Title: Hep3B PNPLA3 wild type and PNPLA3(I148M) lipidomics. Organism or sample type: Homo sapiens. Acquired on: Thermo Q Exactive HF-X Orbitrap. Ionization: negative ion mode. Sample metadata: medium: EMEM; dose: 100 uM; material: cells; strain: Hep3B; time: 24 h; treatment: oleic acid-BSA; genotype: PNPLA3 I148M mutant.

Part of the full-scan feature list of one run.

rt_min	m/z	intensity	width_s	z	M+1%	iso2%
9.45	798.530	1.0e6	15	1	60	16
9.46	748.514	8.2e6	16	1	44	12
9.49	907.534	4.2e6	6	1	56	18
9.49	760.492	3.0e6	15	1	48	13
9.55	806.498	3.0e6	8	1	54	16
9.55	564.403	4.0e5	7	1	36	-
9.57	710.477	5.3e5	6	1	44	-
9.67	832.514	5.6e6	9	-	-	-
9.70	857.519	1.8e7	6	1	50	14
9.72	1271.747	2.2e6	7	1	70	32
9.72	925.506	5.3e5	6	1	54	-
9.72	786.507	4.9e5	9	1	60	19
9.73	736.492	2.2e6	8	1	45	14
9.76	774.529	9.2e6	25	1	47	13
9.76	733.550	7.8e6	11	1	43	11
9.76	673.528	4.9e5	10	1	39	-
9.76	686.477	4.2e5	10	-	-	-
9.78	797.534	6.4e5	10	-	-	-
9.79	821.534	1.1e6	9	1	54	14
9.81	762.600	6.3e5	10	-	-	-
9.81	726.645	5.8e5	10	1	33	-
9.82	833.519	5.5e6	8	1	45	13
9.82	745.610	2.4e6	12	1	52	14
9.82	231.931	1.3e6	4	-	-	-
9.82	719.487	9.7e5	17	-	-	-
9.82	214.383	3.9e5	8	-	-	-
9.84	883.535	1.1e8	6	1	52	16
9.84	951.522	2.3e6	8	1	52	20
9.84	1768.074	1.8e6	4	1	107	56
9.84	1013.492	4.3e5	8	1	50	-
9.85	725.642	1.3e6	12	-	-	-
9.85	1019.508	4.7e5	10	1	57	27
9.88	720.490	4.3e5	20	-	-	-
9.91	782.498	2.0e6	9	1	51	16
9.92	909.550	2.2e6	6	1	55	17
9.92	732.483	1.7e6	10	1	44	12
9.92	718.482	3.9e5	7	-	-	-
9.96	248.960	3.5e6	39	-	-	-
9.97	712.493	4.9e5	15	1	45	-
9.99	736.518	7.4e5	10	1	48	10
9.99	226.978	4.2e5	21	-	-	-
10.00	859.534	4.4e6	6	1	47	16
10.03	808.514	7.6e6	8	1	48	14
10.03	758.498	3.5e6	12	1	45	12
10.05	800.545	3.2e6	31	1	49	15
10.06	745.503	1.4e6	15	1	45	-
10.10	1068.669	7.8e6	8	1	59	22
10.10	824.545	7.7e6	13	1	51	-
10.10	834.529	1.0e6	10	1	51	20
10.10	1136.656	5.8e5	7	1	59	21
10.10	1022.662	4.9e5	8	1	67	29
10.15	762.531	7.4e5	5	-	-	-
10.21	736.492	1.4e7	7	1	48	12
10.21	850.561	7.5e6	12	1	52	15
10.21	804.480	4.5e5	7	1	52	23
10.23	828.563	2.3e6	5	1	42	11
10.23	784.514	1.1e6	8	1	49	-
10.23	823.551	5.9e5	8	-	-	-
10.29	812.546	4.4e5	12	1	52	-
10.30	859.535	1.8e6	6	1	47	19
10.33	762.507	2.6e7	8	1	47	13
10.33	747.518	3.3e6	8	1	49	-
10.33	830.495	8.7e5	8	1	47	-
10.34	747.610	6.8e5	15	-	-	-
10.34	719.587	4.1e5	16	1	51	47
10.36	771.519	4.6e5	7	1	55	-
10.38	797.603	9.6e6	18	1	56	16
10.38	729.616	6.5e6	15	1	50	13
10.38	883.534	6.2e6	6	1	55	-
10.38	622.466	2.6e6	8	1	42	8
10.38	554.479	1.8e6	8	1	42	8
10.38	820.514	6.7e5	8	1	50	-
10.42	906.616	9.1e5	9	1	52	18
10.42	843.593	4.9e5	15	1	74	-
10.43	885.550	1.2e7	7	1	53	17
10.43	847.534	5.9e5	7	1	51	-
10.43	953.537	4.9e5	5	1	51	-
10.43	838.561	4.5e5	13	1	44	-
10.45	826.560	1.5e6	20	1	53	-
10.45	753.542	1.0e6	9	1	44	15
10.46	788.546	1.8e6	15	1	50	15
10.46	909.551	6.9e5	10	1	60	19
10.46	383.353	6.1e5	7	1	27	-
10.48	813.598	3.9e6	46	1	49	14
10.48	777.634	2.7e6	14	1	46	13
10.48	841.522	1.0e6	7	1	44	14
10.49	773.534	3.7e7	8	1	49	14
10.49	709.647	2.3e6	15	1	55	-
10.51	793.629	1.3e6	47	-	-	-
10.52	871.534	4.1e6	6	1	47	15
10.52	750.507	1.1e6	8	1	43	10
10.52	725.642	1.0e6	23	1	58	-
10.52	738.508	1.0e6	10	1	56	-
10.52	784.513	9.9e5	9	1	40	-
10.52	1476.101	6.2e5	6	1	77	43
10.52	897.550	5.5e5	8	1	61	25
10.52	746.499	4.0e5	13	-	-	-
10.58	747.566	1.1e8	9	1	46	12
10.58	687.544	7.5e6	8	1	43	10
10.58	1450.132	2.4e6	7	1	103	47
10.60	740.547	1.6e7	7	1	41	12
10.60	815.554	3.1e6	11	1	46	12
10.60	1443.113	5.3e5	6	1	80	39
10.61	580.495	4.5e6	8	1	39	8
10.61	739.542	1.1e6	6	-	-	-
10.61	877.524	5.2e5	11	-	-	-
10.64	810.529	8.5e5	8	1	54	-
10.67	648.482	4.0e6	11	1	39	8
10.69	777.634	1.2e6	5	1	49	-
10.72	729.616	5.8e6	18	1	50	-
10.72	659.514	2.3e6	5	1	42	10
10.72	249.964	4.2e5	10	-	-	-
10.73	850.561	7.7e6	12	1	50	-
10.73	773.534	6.9e6	6	1	49	-
10.73	710.650	5.7e5	12	1	23	-
10.75	745.610	2.8e6	10	1	71	27
10.75	365.342	7.2e5	5	1	29	-
10.75	505.350	4.5e5	9	1	43	-
10.75	806.536	4.3e5	6	1	49	20
10.75	560.228	4.0e5	6	-	-	-
10.76	248.960	9.7e6	10	-	-	-
10.76	782.638	5.8e6	12	1	48	12
10.76	799.550	3.8e6	7	-	-	-
10.76	738.509	1.3e6	6	1	39	15
10.76	563.228	6.4e5	7	1	35	49
10.76	311.169	6.1e5	7	1	22	-
10.76	732.497	5.6e5	5	1	64	-
10.76	561.227	5.3e5	6	-	-	-
10.76	726.509	4.7e5	6	1	45	-
10.76	511.326	4.1e5	4	-	-	-
10.76	473.344	4.0e5	6	1	41	-
10.76	325.184	4.0e5	7	1	21	-
10.77	712.493	9.5e5	7	1	40	10
10.77	759.519	4.5e5	7	1	43	-
10.77	659.467	4.2e5	8	1	43	-
10.79	744.564	8.8e6	5	1	44	10
10.79	698.558	1.0e6	5	1	54	11
10.81	762.508	4.6e7	10	1	50	13
10.81	818.518	6.9e5	11	1	47	-
10.82	876.576	7.4e6	11	1	56	17
10.82	812.550	2.2e6	5	1	43	17
10.82	830.496	1.0e6	10	1	45	15
10.82	1468.035	3.8e5	7	1	106	44
10.83	799.609	6.1e5	4	-	-	-
10.83	793.629	6.0e5	7	1	45	-
10.83	648.482	5.5e5	4	1	38	-
10.86	691.512	4.3e5	7	-	-	-
10.88	750.530	2.5e7	14	1	45	11
10.88	1552.037	3.9e5	6	1	113	-
10.91	773.582	3.8e6	11	1	49	16
10.91	911.564	1.5e6	9	1	57	21
10.91	1494.053	8.7e5	7	1	81	40
10.94	662.477	7.8e5	7	1	37	-
10.95	788.524	1.2e8	9	1	51	14
10.95	885.550	2.4e6	6	1	54	17
10.95	856.511	1.9e6	8	1	60	16
10.95	1578.053	1.7e6	5	1	81	45
10.97	685.481	3.9e5	19	-	-	-
10.98	1520.069	2.0e6	9	1	95	50
10.98	918.482	4.1e5	7	1	57	-
11.00	909.549	3.8e6	6	1	52	-
11.01	1546.083	3.9e5	5	1	114	55
11.04	776.545	1.2e8	15	1	46	12
11.04	716.522	3.0e6	19	-	-	-
11.05	844.532	2.3e6	14	-	-	-
11.07	1534.106	1.4e6	12	-	-	-
11.07	1558.105	9.1e5	8	1	101	-
11.07	776.612	6.0e5	13	3	76	-
11.08	826.561	3.2e7	10	1	50	14
11.08	1508.090	2.2e6	10	1	87	40
11.08	717.526	1.5e6	15	-	-	-
11.08	894.547	6.0e5	10	1	60	-
11.10	776.461	7.7e5	13	-	-	-
11.11	688.492	7.7e6	20	1	40	12
11.11	845.536	9.8e5	15	-	-	-
11.11	776.478	5.8e5	10	-	-	-
11.11	780.557	4.9e5	16	-	-	-
11.13	1535.108	1.3e6	13	1	52	19
11.13	1584.122	8.5e5	10	1	98	60
11.16	920.565	4.6e5	12	1	69	-
11.17	852.576	2.7e7	12	1	53	17
11.17	734.498	1.4e6	11	1	47	-
11.17	860.545	1.0e6	9	-	-	-
11.18	1593.096	8.1e5	9	1	83	35
11.18	1610.135	5.5e5	10	1	96	47
11.20	861.550	5.3e7	6	1	52	14
11.20	834.529	1.9e7	9	1	51	17
11.20	1619.110	6.9e5	7	1	95	51
11.20	929.539	6.3e5	5	1	47	-
11.21	870.549	1.2e6	15	1	56	14
11.21	636.483	7.6e5	7	-	-	-
11.21	840.554	7.2e5	7	1	45	-
11.21	1601.061	4.0e5	10	1	96	-
11.23	802.561	8.1e7	19	1	48	13
11.23	749.582	4.7e6	10	1	42	13
11.23	1560.118	8.1e5	18	1	78	39
11.24	738.508	6.6e7	7	1	45	12
11.24	568.494	1.9e6	7	1	39	-
11.24	1496.069	1.2e6	8	1	103	52
11.24	806.496	1.0e6	5	1	44	-
11.24	1470.052	4.3e5	9	1	139	95
11.26	214.381	5.4e5	30	-	-	-
11.26	1478.021	4.0e5	4	1	68	-
11.29	760.514	2.0e7	10	1	42	13
11.29	878.592	1.4e6	17	1	70	21
11.29	1522.085	1.1e6	10	-	-	-
11.29	1524.091	5.0e5	13	-	-	-
11.29	1504.038	5.0e5	6	1	104	49
11.30	911.566	7.1e6	6	1	66	18
11.30	721.503	1.6e6	6	1	45	-
11.30	899.565	4.7e5	4	-	-	-
11.31	1643.111	1.2e6	8	1	97	52
11.31	311.169	4.9e5	23	-	-	-
11.33	231.931	2.3e6	10	-	-	-
11.33	953.537	1.8e6	7	1	48	18
11.33	1772.105	1.8e6	5	1	100	62
11.33	886.066	6.0e5	6	-	-	-
11.33	1617.095	5.1e5	7	1	77	-
11.33	764.133	4.4e5	9	-	-	-
11.34	885.550	2.2e8	7	1	53	16
11.34	1651.080	2.8e6	7	1	99	52
11.34	886.044	8.9e5	8	-	-	-
11.34	877.923	6.6e5	4	-	-	-
11.34	893.277	6.1e5	4	-	-	-
11.34	764.914	5.5e5	6	-	-	-
11.34	770.720	4.1e5	8	-	-	-
11.34	221.394	3.9e5	6	-	-	-
11.36	764.524	1.3e8	9	1	49	13
11.36	1523.088	1.1e6	10	-	-	-
11.36	221.387	4.6e5	5	-	-	-
11.36	1634.073	4.5e5	4	1	82	-
11.37	832.511	1.7e6	11	1	46	-
11.37	1530.053	1.3e6	8	1	131	54
11.37	1673.078	4.8e5	3	1	70	48
11.37	1480.038	4.4e5	4	1	48	-
11.37	214.377	4.3e5	9	-	-	-
11.37	894.482	4.2e5	10	-	-	-
11.39	1548.100	4.5e5	10	-	-	-
11.40	1552.054	4.7e5	7	1	112	-
11.42	747.519	1.9e7	9	1	41	11
11.43	786.529	3.1e7	10	1	48	14
11.43	714.508	1.5e7	13	1	45	-
11.43	1549.105	3.9e5	7	1	47	-
11.46	790.539	1.9e7	7	1	51	15
11.47	858.527	4.5e5	6	1	50	-
11.50	828.576	2.6e7	14	1	50	14
11.50	896.564	7.2e5	12	1	52	19
11.52	761.580	1.4e6	13	1	47	15
11.52	782.496	4.5e5	15	-	-	-
11.53	861.550	1.9e6	7	1	57	-
11.56	773.534	1.1e7	8	1	50	13
11.58	810.529	2.1e7	9	1	50	14
11.59	740.524	3.8e7	8	1	45	11
11.59	808.511	1.3e6	11	1	43	-
11.62	746.514	3.9e6	8	-	-	-
11.67	836.545	7.1e6	10	1	52	16
11.70	772.529	1.7e6	10	-	-	-
11.71	764.547	4.9e6	10	1	40	-
11.71	797.536	6.1e5	8	1	47	17
11.71	873.550	5.1e5	6	1	54	-
11.74	752.524	1.2e6	11	1	51	-
11.75	766.552	5.8e5	10	-	-	-
11.77	797.605	3.9e7	14	1	47	13
11.77	865.592	1.2e6	13	1	55	19
11.78	796.599	2.6e6	14	-	-	-
11.78	737.583	8.1e5	12	1	49	12
11.78	824.545	3.9e5	15	-	-	-
11.80	858.550	4.7e5	16	-	-	-
11.81	790.562	1.4e7	15	1	47	13
11.81	1096.700	7.5e5	8	1	70	22
11.86	709.552	3.6e6	9	1	44	11
11.90	740.524	1.1e7	10	1	46	-
11.90	775.551	1.0e6	8	-	-	-
11.91	854.592	5.0e6	19	1	48	14
11.91	702.508	2.9e6	10	1	40	13
11.91	801.566	1.7e6	7	-	-	-
11.91	913.581	4.6e5	8	1	55	-
11.93	832.511	6.0e5	9	1	45	-
11.94	764.523	1.6e7	9	1	48	-
11.96	887.566	1.2e7	7	1	52	16
11.97	911.566	7.2e5	6	1	50	-
12.00	791.541	1.4e6	3	-	-	-
12.02	766.539	2.0e7	9	1	47	12
12.02	816.577	7.0e6	19	1	50	13
12.05	728.524	6.6e6	9	1	48	13
12.05	722.514	2.0e6	8	1	46	11
12.07	840.576	7.2e5	17	1	52	-
12.09	582.510	3.7e7	8	1	40	9
12.09	536.505	3.3e6	8	1	37	8
12.10	778.539	1.9e6	11	1	53	15
12.10	572.482	1.5e6	9	1	35	30
12.12	650.498	1.9e7	8	1	40	9
12.12	752.524	1.1e7	8	1	47	13
12.12	599.501	1.2e6	10	1	41	8
12.12	820.511	4.3e5	8	1	56	-
12.13	748.530	2.7e6	10	1	54	-
12.18	774.529	2.0e6	13	1	50	-
12.19	899.566	1.7e6	6	1	54	19
12.20	812.545	9.4e6	11	1	51	13
12.20	836.544	1.5e6	11	1	54	-
12.22	814.601	8.4e5	55	1	31	-
12.26	248.960	3.5e6	15	1	5	-
12.32	687.497	1.6e6	12	1	43	-
12.32	754.540	6.9e5	9	1	44	-
12.37	813.597	1.7e6	60	-	-	-
12.37	793.629	7.2e5	61	-	-	-
12.37	842.592	6.1e5	12	-	-	-
12.38	713.513	1.7e6	11	-	-	-
12.38	904.607	1.4e6	6	1	59	-
12.38	676.514	1.4e6	7	1	43	10
12.38	843.590	6.7e5	7	1	48	12
12.38	838.597	5.8e5	9	1	46	-
12.40	775.598	1.2e7	6	1	48	12
12.40	608.526	1.7e6	8	1	45	12
12.41	880.607	4.5e6	6	1	57	15
12.41	878.592	3.6e6	6	1	56	-
12.41	715.575	7.0e5	6	1	41	-
12.43	846.548	2.1e6	5	1	46	12
12.43	913.581	2.0e6	6	1	54	14
12.43	1512.121	1.4e6	4	1	74	35
12.43	714.515	8.1e5	12	-	-	-
12.43	778.169	4.3e5	3	-	-	-
12.44	778.561	1.1e8	6	1	47	12
12.44	718.540	2.6e6	6	1	52	12
12.46	1538.136	5.3e6	7	1	102	54
12.48	804.174	1.2e6	5	3	165	-
12.48	811.263	1.1e6	12	-	-	-
12.48	805.176	6.1e5	5	-	-	-
12.48	798.962	5.1e5	15	-	-	-
12.50	804.576	4.1e8	12	1	49	14
12.50	744.555	9.5e6	11	1	44	14
12.50	887.565	2.7e6	7	1	60	-
12.50	793.558	2.4e6	13	-	-	-
12.50	804.991	1.4e6	9	2	90	-
12.50	906.623	1.3e6	10	1	53	-
12.50	794.551	8.9e5	10	1	46	-
12.50	201.143	7.9e5	12	-	-	-
12.50	934.535	7.7e5	11	1	46	-
12.50	201.149	6.9e5	12	-	-	-
12.50	201.395	4.2e5	13	-	-	-
12.51	1564.152	1.7e7	9	1	105	50
12.51	816.554	9.3e6	8	1	51	-
12.51	872.563	5.6e6	12	1	45	15
12.51	797.972	1.1e6	12	-	-	-
12.51	797.926	5.2e5	10	-	-	-
12.51	812.280	5.2e5	12	-	-	-
12.51	811.310	4.8e5	15	-	-	-
12.53	1568.164	1.0e6	9	-	-	-
12.53	1632.138	8.1e5	9	1	79	-
12.53	821.567	6.4e5	17	1	50	-
12.53	804.411	5.3e5	8	3	85	-
12.54	804.647	2.3e6	12	1	37	-
12.54	1550.116	1.6e6	7	1	102	62
12.57	790.540	4.2e7	7	1	46	16
12.58	1576.133	8.8e5	10	1	92	67
12.60	1590.168	9.6e6	9	1	92	51
12.61	1658.158	5.1e5	9	1	88	-
12.63	690.509	2.4e6	7	1	37	-
12.63	820.566	5.7e5	14	-	-	-
12.63	847.582	3.9e5	12	-	-	-
12.64	898.579	4.5e6	14	1	54	18
12.64	214.376	7.4e5	7	-	-	-
12.64	960.550	7.0e5	12	-	-	-
12.64	831.009	6.5e5	9	2	152	-
12.64	207.647	5.7e5	15	-	-	-
12.66	830.592	2.9e8	14	1	51	15
12.66	1616.183	8.6e6	9	1	94	51
12.66	837.609	1.1e6	7	-	-	-
12.66	823.664	1.0e6	7	-	-	-
12.66	830.155	9.4e5	11	2	144	-
12.66	824.653	5.3e5	8	-	-	-
12.66	207.654	4.9e5	13	-	-	-
12.66	838.626	4.6e5	9	-	-	-
12.67	770.570	5.7e6	13	1	48	14
12.67	838.561	1.1e6	13	1	63	-
12.67	882.610	4.7e5	19	-	-	-
12.67	831.142	4.6e5	11	-	-	-
12.69	889.582	2.4e6	7	1	62	21
12.69	1684.172	4.1e5	7	1	95	-
12.71	818.571	2.7e6	8	1	53	-
12.71	1476.099	1.2e6	9	1	86	43
12.71	801.613	7.9e5	13	-	-	-
12.71	961.552	4.7e5	10	-	-	-
12.73	716.524	8.8e7	9	1	43	12
12.73	1502.116	4.1e6	13	1	87	45
12.73	584.526	6.2e5	7	-	-	-
12.74	863.566	6.6e6	7	1	50	16
12.74	880.607	1.6e6	20	-	-	-
12.74	784.512	1.3e6	8	1	45	-
12.74	1434.054	5.7e5	6	1	103	-
12.76	754.540	6.2e5	6	1	54	-
12.80	1460.070	1.5e6	8	1	87	50
12.80	812.540	8.0e5	16	-	-	-
12.82	1528.131	6.1e6	9	1	93	49
12.82	214.378	6.8e5	22	-	-	-
12.82	901.581	4.4e5	6	-	-	-
12.83	854.592	6.1e6	18	-	-	-
12.83	1007.895	1.2e6	5	-	-	-
12.83	736.681	1.1e6	8	-	-	-
12.84	742.540	4.1e8	9	1	46	12
